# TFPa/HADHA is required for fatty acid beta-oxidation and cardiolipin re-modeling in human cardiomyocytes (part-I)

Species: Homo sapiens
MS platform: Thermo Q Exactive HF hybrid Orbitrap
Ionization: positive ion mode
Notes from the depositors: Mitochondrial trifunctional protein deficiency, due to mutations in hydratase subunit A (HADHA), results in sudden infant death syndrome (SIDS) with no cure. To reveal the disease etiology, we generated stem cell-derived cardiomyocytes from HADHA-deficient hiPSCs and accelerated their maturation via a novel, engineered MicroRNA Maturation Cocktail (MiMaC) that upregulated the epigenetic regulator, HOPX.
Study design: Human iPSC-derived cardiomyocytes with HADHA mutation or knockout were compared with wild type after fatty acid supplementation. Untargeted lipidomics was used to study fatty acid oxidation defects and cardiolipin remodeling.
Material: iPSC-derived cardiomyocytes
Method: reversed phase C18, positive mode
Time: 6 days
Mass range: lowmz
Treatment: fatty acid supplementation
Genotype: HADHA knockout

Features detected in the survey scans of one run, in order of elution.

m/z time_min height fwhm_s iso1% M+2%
940.7167 10.82 2.2e5 4 - -
247.1666 10.83 2.9e5 6 - -
152.0473 10.83 2.0e5 7 - -
720.6656 10.84 2.8e5 6 55 -
153.1386 10.84 2.7e5 3 - -
750.5580 10.84 2.0e5 9 - -
998.9109 10.85 2.1e6 9 - -
782.7596 10.85 1.0e6 4 47 19
1000.9180 10.85 5.7e5 5 17 -
984.8943 10.85 5.2e5 5 56 -
509.4928 10.85 3.7e5 4 - -
970.8756 10.85 2.7e5 5 - -
232.4547 10.85 2.6e5 5 - -
226.2167 10.85 2.1e5 4 - -
265.1436 10.85 4.3e5 16 - -
787.7155 10.85 2.9e5 3 61 -
279.1768 10.85 2.9e5 5 - -
937.8394 10.85 2.5e5 4 - -
999.9137 10.87 1.6e6 9 - -
1012.9263 10.87 1.2e6 6 67 -
232.2039 10.87 3.7e5 8 17 -
232.2111 10.87 2.3e5 6 - -
991.7464 10.87 2.2e5 5 82 -
214.9547 10.88 2.1e5 5 - -
135.0837 10.89 5.6e5 3 - -
124.0870 10.89 3.5e5 19 - -
791.7489 10.89 2.3e5 4 - -
301.1945 10.89 1.9e5 14 - -
1024.9262 10.89 9.8e5 7 65 29
1038.9423 10.89 6.1e5 9 74 -
949.7615 10.89 5.7e5 5 62 -
892.8696 10.89 2.2e5 3 - -
981.8663 10.90 2.3e6 10 - -
864.8007 10.90 1.9e6 5 64 23
874.7878 10.90 1.5e6 4 52 -
537.5242 10.90 9.0e5 5 37 -
838.7849 10.90 8.7e5 6 60 23
813.7306 10.90 7.8e5 6 56 28
939.9103 10.90 7.2e5 4 76 25
535.5084 10.90 7.0e5 5 36 -
905.8720 10.90 6.1e5 5 - -
563.5401 10.90 5.9e5 4 35 -
878.8535 10.90 4.3e5 5 68 -
953.9264 10.90 3.8e5 4 - -
868.8258 10.90 3.6e5 3 - -
587.5400 10.90 3.3e5 4 28 -
892.8239 10.90 3.1e5 4 - -
983.8760 10.90 3.1e5 10 - -
1010.9103 10.90 2.6e5 6 36 -
975.7758 10.90 2.5e5 4 85 -
194.1175 10.90 2.5e5 4 - -
238.7080 10.90 1.9e5 5 - -
897.8599 10.90 1.9e5 3 - -
931.8889 10.91 2.5e5 5 - -
432.2379 10.91 2.1e5 7 - -
945.9042 10.91 1.9e5 2 - -
121.0284 10.91 3.7e5 19 - -
817.7639 10.91 2.6e5 4 - -
214.1052 10.92 4.4e5 8 - -
214.0706 10.92 2.9e5 6 - -
836.7976 10.93 1.9e6 5 23 -
890.8152 10.93 1.4e6 6 63 -
862.8132 10.93 1.4e6 5 29 -
561.5240 10.93 1.3e6 4 37 -
904.8693 10.93 1.1e6 4 - -
916.8315 10.93 4.1e5 7 - -
895.7724 10.93 3.5e5 6 52 -
944.9010 10.93 3.4e5 4 - -
130.1647 10.93 3.3e5 16 - -
818.7672 10.93 2.3e5 3 - -
918.8849 10.94 4.7e5 5 89 -
930.8842 10.94 4.7e5 4 - -
869.7580 10.94 3.8e5 5 69 -
279.1771 10.94 3.4e5 13 - -
906.8752 10.94 2.9e5 4 - -
149.0302 10.94 2.6e5 5 - -
480.3957 10.94 2.5e5 5 - -
865.7610 10.94 1.8e6 5 58 19
982.8706 10.94 1.0e6 10 - -
985.8193 10.94 7.5e5 10 - -
135.0837 10.94 7.1e5 3 - -
325.2204 10.94 2.9e5 9 - -
214.0331 10.95 2.0e5 6 - -
1050.9415 10.96 2.0e5 7 - -
158.1538 10.96 2.0e5 6 - -
915.7773 10.97 6.0e5 6 55 -
917.8338 10.97 2.6e5 6 - -
910.8224 10.98 1.0e6 5 66 -
889.7616 10.98 3.4e5 6 - -
369.3514 10.98 2.6e5 4 20 -
949.7610 10.98 2.4e5 4 - -
986.8228 10.99 5.3e5 10 - -
135.0837 10.99 4.6e5 3 - -
218.0844 10.99 2.1e5 19 - -
130.1634 10.99 3.1e5 16 - -
279.1735 10.99 2.7e5 7 - -
129.1022 11.00 6.3e5 20 - -
414.2695 11.00 5.4e5 8 - -
738.7333 11.00 3.2e5 5 61 -
166.0975 11.00 2.2e5 9 - -
